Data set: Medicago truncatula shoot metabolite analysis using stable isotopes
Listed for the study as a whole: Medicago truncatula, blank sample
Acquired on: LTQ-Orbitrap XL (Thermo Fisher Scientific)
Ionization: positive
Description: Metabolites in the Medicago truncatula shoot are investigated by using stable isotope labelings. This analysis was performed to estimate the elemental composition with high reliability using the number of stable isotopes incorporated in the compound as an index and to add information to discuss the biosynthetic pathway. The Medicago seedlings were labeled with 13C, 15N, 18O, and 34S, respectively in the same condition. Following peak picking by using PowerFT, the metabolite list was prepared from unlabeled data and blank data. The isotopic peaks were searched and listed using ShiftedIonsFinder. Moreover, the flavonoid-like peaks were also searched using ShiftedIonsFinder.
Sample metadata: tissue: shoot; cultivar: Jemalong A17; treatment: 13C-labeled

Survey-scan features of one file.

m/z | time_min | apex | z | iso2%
151.035 | 5.10 | 6.8e5 | 1 | 15
110.009 | 5.10 | 3.7e5 | 1 | 14
167.013 | 5.10 | 2.9e5 | 1 | -
102.055 | 5.10 | 2.6e5 | - | -
115.050 | 5.10 | 1.5e5 | - | -
153.133 | 5.14 | 3.4e5 | - | -
136.146 | 5.14 | 3.3e5 | - | -
152.130 | 5.14 | 2.9e5 | - | -
138.114 | 5.14 | 2.5e5 | - | -
158.003 | 5.14 | 1.7e5 | - | -
133.097 | 5.17 | 3.2e5 | 1 | 6
119.107 | 5.17 | 1.5e5 | - | -
137.111 | 5.20 | 3.8e5 | - | -
110.009 | 5.20 | 3.8e5 | 1 | 14
391.285 | 5.20 | 3.6e5 | 1 | -
134.139 | 5.20 | 2.5e5 | - | -
103.050 | 5.20 | 2.1e5 | - | -
135.143 | 5.22 | 5.2e5 | - | -
151.126 | 5.22 | 4.6e5 | - | -
163.133 | 5.22 | 4.3e5 | 1 | -
125.986 | 5.22 | 4.2e5 | 1 | -
132.133 | 5.22 | 4.2e5 | - | -
133.097 | 5.22 | 4.2e5 | 1 | 25
130.086 | 5.22 | 2.4e5 | 1 | 7
150.123 | 5.22 | 2.2e5 | - | -
113.133 | 5.22 | 1.9e5 | 1 | -
186.956 | 5.22 | 1.4e5 | - | -
136.107 | 5.22 | 1.4e5 | - | -
132.004 | 5.22 | 1.2e5 | - | -
151.126 | 5.25 | 4.9e5 | - | -
195.088 | 5.25 | 3.8e5 | 1 | -
171.149 | 5.25 | 2.5e5 | 1 | -
208.191 | 5.25 | 2.4e5 | 1 | -
179.071 | 5.25 | 1.2e5 | 1 | -
114.103 | 5.31 | 2.3e5 | - | -
185.115 | 5.33 | 1.7e5 | - | -
158.964 | 5.36 | 1.8e5 | - | -
462.863 | 5.36 | 1.8e5 | - | -
310.913 | 5.36 | 1.7e5 | - | -
226.952 | 5.36 | 1.3e5 | - | -
242.926 | 5.39 | 6.9e5 | - | -
562.798 | 5.39 | 5.0e5 | 1 | 28
394.875 | 5.39 | 4.2e5 | - | -
546.824 | 5.39 | 2.6e5 | - | -
630.786 | 5.39 | 2.6e5 | - | -
714.747 | 5.39 | 2.5e5 | - | -
782.735 | 5.39 | 1.9e5 | - | -
866.696 | 5.39 | 1.6e5 | - | -
698.773 | 5.39 | 1.4e5 | - | -
326.887 | 5.41 | 6.4e5 | - | -
174.938 | 5.41 | 5.5e5 | - | -
114.103 | 5.41 | 5.4e5 | - | -
646.760 | 5.41 | 4.7e5 | 1 | 37
478.837 | 5.41 | 4.6e5 | 1 | 23
201.089 | 5.41 | 3.6e5 | 1 | -
798.709 | 5.41 | 2.5e5 | - | -
882.671 | 5.41 | 2.4e5 | 1 | 46
800.707 | 5.41 | 1.2e5 | - | -
212.843 | 5.46 | 4.3e5 | - | -
364.792 | 5.46 | 4.2e5 | - | -
196.869 | 5.46 | 3.4e5 | - | -
280.830 | 5.46 | 3.3e5 | - | -
432.779 | 5.46 | 3.0e5 | - | -
348.818 | 5.46 | 2.9e5 | - | -
380.766 | 5.46 | 2.5e5 | - | -
584.729 | 5.46 | 2.4e5 | - | -
668.690 | 5.46 | 1.9e5 | - | -
684.664 | 5.46 | 1.8e5 | - | -
416.806 | 5.46 | 1.4e5 | - | -
119.120 | 5.46 | 1.4e5 | - | -
652.716 | 5.46 | 1.2e5 | - | -
448.753 | 5.48 | 3.3e5 | - | -
516.741 | 5.48 | 2.6e5 | - | -
296.804 | 5.48 | 2.3e5 | - | -
532.715 | 5.48 | 2.3e5 | - | -
600.703 | 5.48 | 2.1e5 | - | -
500.767 | 5.48 | 1.8e5 | - | -
616.677 | 5.48 | 1.7e5 | - | -
261.251 | 5.48 | 1.7e5 | - | -
768.626 | 5.48 | 1.5e5 | - | -
836.614 | 5.48 | 1.4e5 | - | -
752.652 | 5.48 | 1.3e5 | - | -
920.575 | 5.48 | 1.2e5 | - | -
114.103 | 5.51 | 6.7e5 | 1 | 7
153.111 | 5.51 | 4.0e5 | 1 | -
132.126 | 5.51 | 3.2e5 | 1 | -
321.034 | 5.51 | 2.5e5 | - | -
337.008 | 5.51 | 1.9e5 | - | -
814.683 | 5.53 | 4.1e5 | - | -
174.102 | 5.53 | 3.3e5 | - | -
260.898 | 5.53 | 2.8e5 | - | -
173.099 | 5.53 | 2.3e5 | - | -
966.632 | 5.53 | 2.0e5 | - | -
732.719 | 5.53 | 1.8e5 | - | -
172.095 | 5.53 | 1.8e5 | - | -
253.047 | 5.53 | 1.7e5 | - | -
1052.592 | 5.53 | 1.3e5 | - | -
898.645 | 5.56 | 4.3e5 | 1 | 55
730.721 | 5.56 | 4.2e5 | - | -
982.606 | 5.56 | 3.2e5 | 1 | 73
412.847 | 5.56 | 1.8e5 | - | -
1050.594 | 5.56 | 1.6e5 | - | -
968.630 | 5.56 | 1.5e5 | - | -
1150.530 | 5.56 | 1.4e5 | - | -
914.618 | 5.58 | 6.4e5 | 1 | 58
998.580 | 5.58 | 4.3e5 | 1 | 85
300.216 | 5.58 | 3.4e5 | 1 | 23
1082.542 | 5.58 | 2.6e5 | 1 | 74
1066.568 | 5.58 | 2.1e5 | - | -
816.681 | 5.58 | 2.1e5 | - | -
1068.566 | 5.58 | 2.0e5 | - | -
804.650 | 5.58 | 1.9e5 | - | -
839.643 | 5.58 | 1.8e5 | 1 | -
788.676 | 5.58 | 1.6e5 | 1 | 52
720.688 | 5.58 | 1.6e5 | - | -
755.681 | 5.58 | 1.5e5 | 1 | -
873.637 | 5.58 | 1.5e5 | - | -
838.644 | 5.58 | 1.3e5 | - | -
712.702 | 5.58 | 1.3e5 | 1 | -
754.682 | 5.58 | 1.3e5 | - | -
862.605 | 5.61 | 6.4e5 | 1 | 78
946.566 | 5.61 | 4.0e5 | 1 | 78
1014.554 | 5.61 | 3.6e5 | 1 | 93
299.213 | 5.61 | 3.2e5 | - | -
805.649 | 5.61 | 2.5e5 | 1 | -
1030.528 | 5.61 | 2.3e5 | - | -
530.755 | 5.61 | 2.2e5 | - | -
797.662 | 5.61 | 2.0e5 | - | -
1032.526 | 5.61 | 2.0e5 | - | -
729.675 | 5.61 | 2.0e5 | - | -
108.949 | 5.61 | 2.0e5 | - | -
770.656 | 5.61 | 2.0e5 | - | -
614.716 | 5.61 | 1.9e5 | - | -
881.623 | 5.61 | 1.9e5 | 1 | -
812.637 | 5.61 | 1.9e5 | - | -
813.636 | 5.61 | 1.9e5 | 1 | -
1098.516 | 5.61 | 1.9e5 | 1 | 110
771.655 | 5.61 | 1.8e5 | - | -
446.793 | 5.61 | 1.8e5 | - | -
721.688 | 5.61 | 1.8e5 | - | -
772.654 | 5.61 | 1.6e5 | - | -
855.617 | 5.61 | 1.6e5 | - | -
866.600 | 5.61 | 1.5e5 | - | -
934.588 | 5.61 | 1.5e5 | - | -
698.677 | 5.61 | 1.5e5 | - | -
298.210 | 5.61 | 1.5e5 | - | -
888.612 | 5.61 | 1.4e5 | - | -
850.626 | 5.61 | 1.4e5 | - | -
737.661 | 5.61 | 1.4e5 | - | -
923.605 | 5.61 | 1.4e5 | 1 | -
687.694 | 5.61 | 1.4e5 | - | -
1168.502 | 5.61 | 1.3e5 | - | -
965.585 | 5.61 | 1.3e5 | 1 | -
957.599 | 5.61 | 1.2e5 | - | -
890.610 | 5.61 | 1.2e5 | - | -
376.807 | 5.63 | 6.9e5 | - | -
710.655 | 5.63 | 5.1e5 | - | -
628.692 | 5.63 | 4.1e5 | - | -
712.653 | 5.63 | 3.3e5 | - | -
794.617 | 5.63 | 3.1e5 | - | -
294.844 | 5.63 | 2.9e5 | - | -
429.241 | 5.63 | 2.7e5 | 1 | -
546.728 | 5.63 | 2.4e5 | - | -
796.615 | 5.63 | 2.2e5 | - | -
878.578 | 5.63 | 1.8e5 | - | -
880.576 | 5.63 | 1.6e5 | - | -
782.639 | 5.63 | 1.5e5 | - | -
736.662 | 5.63 | 1.4e5 | - | -
821.623 | 5.63 | 1.4e5 | - | -
962.540 | 5.63 | 1.3e5 | - | -
165.078 | 5.63 | 1.3e5 | - | -
208.050 | 5.65 | 6.4e5 | - | -
143.021 | 5.65 | 4.3e5 | - | -
206.044 | 5.65 | 3.1e5 | - | -
936.557 | 5.65 | 1.7e5 | - | -
852.596 | 5.65 | 1.6e5 | - | -
462.767 | 5.65 | 1.6e5 | - | -
142.018 | 5.65 | 1.5e5 | - | -
140.011 | 5.65 | 1.5e5 | - | -
214.850 | 5.68 | 6.4e5 | - | -
168.088 | 5.68 | 6.1e5 | - | -
166.081 | 5.68 | 2.2e5 | - | -
167.084 | 5.68 | 2.2e5 | - | -
168.930 | 5.68 | 1.8e5 | - | -
216.015 | 5.68 | 1.7e5 | - | -
315.950 | 5.70 | 5.9e5 | - | -
200.053 | 5.70 | 4.4e5 | - | -
199.050 | 5.70 | 3.7e5 | - | -
238.009 | 5.70 | 3.3e5 | - | -
237.006 | 5.70 | 2.9e5 | - | -
233.987 | 5.70 | 1.4e5 | - | -
190.163 | 5.73 | 5.5e5 | - | -
215.082 | 5.73 | 5.4e5 | - | -
161.094 | 5.73 | 5.4e5 | - | -
191.167 | 5.73 | 5.4e5 | - | -
198.190 | 5.73 | 5.2e5 | - | -
195.180 | 5.73 | 4.6e5 | - | -
221.093 | 5.73 | 4.6e5 | - | -
192.170 | 5.73 | 4.0e5 | - | -
203.121 | 5.73 | 3.2e5 | - | -
316.069 | 5.73 | 3.2e5 | - | -
160.090 | 5.73 | 3.2e5 | - | -
194.177 | 5.73 | 2.7e5 | - | -
576.544 | 5.73 | 1.4e5 | - | -
121.088 | 5.75 | 2.7e5 | - | -
317.072 | 5.75 | 2.3e5 | - | -
527.356 | 5.75 | 2.1e5 | - | -
134.111 | 5.75 | 2.0e5 | - | -
311.052 | 5.75 | 1.9e5 | - | -
135.114 | 5.75 | 1.6e5 | - | -
162.125 | 5.75 | 1.3e5 | - | -
315.065 | 5.75 | 1.2e5 | - | -
162.097 | 5.79 | 6.5e5 | - | -
105.065 | 5.79 | 4.6e5 | - | -
172.020 | 5.82 | 5.1e5 | - | -
108.057 | 5.82 | 4.7e5 | - | -
177.028 | 5.82 | 4.2e5 | - | -
311.097 | 5.82 | 4.0e5 | - | -
310.094 | 5.82 | 3.2e5 | - | -
158.053 | 5.82 | 2.6e5 | - | -
307.084 | 5.82 | 2.0e5 | - | -
946.787 | 5.84 | 3.6e5 | 3 | -
1081.517 | 5.84 | 3.0e5 | 1 | -
945.952 | 5.84 | 2.2e5 | - | -
404.192 | 5.86 | 6.4e5 | - | -
677.329 | 5.86 | 6.2e5 | 2 | -
946.454 | 5.86 | 5.8e5 | - | -
539.256 | 5.86 | 5.7e5 | 2 | -
675.323 | 5.86 | 5.0e5 | 2 | -
901.098 | 5.86 | 3.8e5 | 3 | -
403.188 | 5.86 | 3.5e5 | - | -
811.892 | 5.86 | 3.3e5 | 1 | 61
947.959 | 5.86 | 3.2e5 | 1 | 71
992.143 | 5.86 | 3.1e5 | 3 | -
1037.165 | 5.86 | 2.9e5 | 1 | -
544.774 | 5.86 | 2.8e5 | - | -
265.115 | 5.86 | 2.7e5 | - | -
813.731 | 5.86 | 2.7e5 | - | -
674.320 | 5.86 | 2.7e5 | 2 | -
200.182 | 5.86 | 2.6e5 | - | -
855.073 | 5.86 | 2.6e5 | 3 | -
946.956 | 5.86 | 2.5e5 | - | -
993.482 | 5.86 | 2.4e5 | 3 | -
680.339 | 5.86 | 2.4e5 | - | -
742.855 | 5.86 | 2.4e5 | 2 | -
812.727 | 5.86 | 2.2e5 | 3 | -
1084.528 | 5.86 | 2.2e5 | - | -
877.416 | 5.86 | 2.2e5 | 2 | -
1013.986 | 5.86 | 2.0e5 | 2 | -
274.138 | 5.86 | 2.0e5 | - | -
814.065 | 5.86 | 1.8e5 | 3 | -
188.630 | 5.86 | 1.8e5 | - | -
188.626 | 5.86 | 1.8e5 | - | -
188.619 | 5.86 | 1.7e5 | - | -
188.623 | 5.86 | 1.7e5 | - | -
1012.982 | 5.86 | 1.7e5 | - | -
188.638 | 5.86 | 1.7e5 | - | -
188.634 | 5.86 | 1.6e5 | - | -
991.140 | 5.86 | 1.5e5 | 3 | -
188.608 | 5.86 | 1.5e5 | - | -
188.615 | 5.86 | 1.5e5 | - | -
808.380 | 5.86 | 1.5e5 | - | -
767.372 | 5.86 | 1.5e5 | 3 | -
1036.162 | 5.86 | 1.5e5 | 3 | -
188.642 | 5.86 | 1.5e5 | - | -
1083.189 | 5.86 | 1.4e5 | 3 | -
188.604 | 5.86 | 1.3e5 | - | -
800.726 | 5.86 | 1.2e5 | - | -
133.064 | 5.86 | 1.2e5 | - | -
676.326 | 5.89 | 5.9e5 | 2 | -
119.044 | 5.89 | 5.0e5 | - | -
810.387 | 5.89 | 4.3e5 | 3 | -
608.293 | 5.89 | 3.7e5 | 2 | -
810.889 | 5.89 | 3.3e5 | - | -
266.118 | 5.89 | 3.2e5 | - | -
538.253 | 5.89 | 3.1e5 | 2 | -
607.289 | 5.89 | 2.8e5 | 2 | -
182.132 | 5.89 | 2.6e5 | - | -
950.468 | 5.89 | 2.5e5 | - | -
809.384 | 5.89 | 2.3e5 | 2 | -
118.041 | 5.89 | 2.0e5 | - | -
990.806 | 5.89 | 2.0e5 | - | -
944.446 | 5.89 | 1.9e5 | 2 | -
576.728 | 5.89 | 1.9e5 | - | -
402.185 | 5.89 | 1.8e5 | - | -
945.117 | 5.89 | 1.8e5 | 3 | -
1035.827 | 5.89 | 1.7e5 | - | -
188.611 | 5.89 | 1.6e5 | - | -
537.249 | 5.89 | 1.5e5 | - | -
673.318 | 5.89 | 1.4e5 | - | -
1082.185 | 5.89 | 1.3e5 | 3 | -
606.286 | 5.89 | 1.2e5 | - | -
929.415 | 5.89 | 1.2e5 | - | -
155.093 | 5.91 | 4.6e5 | - | -
934.760 | 5.91 | 1.6e5 | - | -
401.182 | 5.91 | 1.5e5 | - | -
727.322 | 5.91 | 1.4e5 | 2 | -
926.907 | 5.91 | 1.3e5 | - | -
660.291 | 5.91 | 1.3e5 | 2 | -
890.073 | 5.91 | 1.2e5 | - | -
589.248 | 5.91 | 1.2e5 | - | -
591.254 | 5.93 | 2.9e5 | 2 | -
639.239 | 5.93 | 2.6e5 | - | -
589.749 | 5.93 | 1.8e5 | 2 | -
657.282 | 5.93 | 1.8e5 | 2 | -
507.186 | 5.93 | 1.8e5 | - | -
150.076 | 5.93 | 1.5e5 | - | -
774.303 | 5.93 | 1.5e5 | - | -
726.317 | 5.93 | 1.5e5 | - | -
777.314 | 5.93 | 1.3e5 | - | -
136.052 | 5.96 | 3.2e5 | - | -
412.189 | 5.96 | 2.4e5 | - | -
641.246 | 5.96 | 2.3e5 | - | -
640.243 | 5.96 | 2.2e5 | - | -
413.192 | 5.96 | 2.1e5 | - | -
170.112 | 5.96 | 2.1e5 | - | -
506.183 | 5.96 | 2.0e5 | - | -
642.250 | 5.96 | 1.9e5 | - | -
505.179 | 5.96 | 1.7e5 | - | -
775.307 | 5.96 | 1.7e5 | - | -
371.119 | 5.96 | 1.4e5 | - | -
776.310 | 5.96 | 1.4e5 | - | -
503.172 | 5.96 | 1.3e5 | - | -
119.064 | 5.98 | 4.0e5 | - | -
388.142 | 5.98 | 1.5e5 | - | -
411.186 | 5.98 | 1.5e5 | - | -
288.161 | 6.00 | 6.8e5 | - | -
285.150 | 6.00 | 4.0e5 | - | -
130.050 | 6.00 | 3.3e5 | - | -
284.147 | 6.00 | 2.7e5 | - | -
283.144 | 6.00 | 2.3e5 | - | -
286.154 | 6.02 | 6.0e5 | - | -
132.057 | 6.02 | 4.4e5 | - | -
301.173 | 6.02 | 3.3e5 | - | -
137.055 | 6.02 | 2.8e5 | - | -
302.176 | 6.02 | 2.7e5 | - | -
303.180 | 6.02 | 2.1e5 | - | -
131.053 | 6.02 | 1.9e5 | - | -
300.170 | 6.02 | 1.5e5 | - | -
190.049 | 6.05 | 3.8e5 | - | -
189.046 | 6.05 | 3.0e5 | - | -
222.030 | 6.05 | 1.7e5 | - | -
387.139 | 6.07 | 1.5e5 | - | -
120.066 | 6.09 | 4.4e5 | - | -
102.055 | 6.09 | 2.1e5 | - | -
436.343 | 6.12 | 1.8e5 | 1 | -
113.000 | 6.14 | 6.2e5 | - | -
119.064 | 6.14 | 4.4e5 | - | -
153.077 | 6.14 | 3.5e5 | - | -
152.074 | 6.14 | 3.1e5 | 1 | -
118.060 | 6.14 | 2.0e5 | - | -
212.986 | 6.14 | 1.4e5 | - | -
195.155 | 6.16 | 3.0e5 | - | -
189.135 | 6.16 | 2.6e5 | - | -
196.158 | 6.16 | 2.5e5 | - | -
190.138 | 6.16 | 2.0e5 | - | -
194.152 | 6.16 | 1.9e5 | - | -
108.120 | 6.19 | 6.6e5 | - | -
195.088 | 6.19 | 5.7e5 | - | -
122.072 | 6.19 | 5.5e5 | - | -
104.107 | 6.19 | 5.5e5 | - | -
107.117 | 6.19 | 3.3e5 | - | -
144.048 | 6.19 | 2.9e5 | 1 | -
266.110 | 6.19 | 1.9e5 | - | -
138.095 | 6.21 | 5.8e5 | - | -
150.067 | 6.21 | 5.1e5 | - | -
137.091 | 6.21 | 2.5e5 | - | -
148.061 | 6.21 | 1.9e5 | - | -
149.064 | 6.21 | 1.6e5 | - | -
278.229 | 6.24 | 1.3e5 | - | -
279.233 | 6.24 | 1.2e5 | - | -
270.130 | 6.26 | 5.5e5 | - | -
107.081 | 6.26 | 5.3e5 | - | -
269.127 | 6.26 | 3.1e5 | - | -
106.077 | 6.26 | 1.9e5 | - | -
268.124 | 6.26 | 1.4e5 | - | -
180.117 | 6.29 | 4.3e5 | 1 | -
271.134 | 6.29 | 4.2e5 | - | -
134.064 | 6.29 | 3.9e5 | 1 | -
119.064 | 6.29 | 3.5e5 | - | -
177.106 | 6.29 | 2.3e5 | - | -
171.070 | 6.29 | 1.7e5 | - | -
200.103 | 6.29 | 1.7e5 | - | -
170.067 | 6.29 | 1.6e5 | - | -
165.097 | 6.29 | 1.6e5 | - | -
179.113 | 6.29 | 1.5e5 | - | -
164.093 | 6.29 | 1.4e5 | - | -
201.107 | 6.31 | 2.9e5 | - | -
202.110 | 6.31 | 2.3e5 | 1 | 20
163.133 | 6.31 | 2.1e5 | - | -
158.093 | 6.31 | 1.7e5 | - | -
196.090 | 6.31 | 1.4e5 | - | -
140.082 | 6.31 | 1.2e5 | - | -
352.340 | 6.33 | 2.1e5 | 1 | -
120.040 | 6.36 | 6.5e5 | - | -
119.036 | 6.36 | 4.2e5 | - | -
138.050 | 6.36 | 2.0e5 | - | -
137.047 | 6.36 | 1.2e5 | - | -
118.033 | 6.38 | 1.4e5 | - | -
263.088 | 6.41 | 5.3e5 | 1 | -
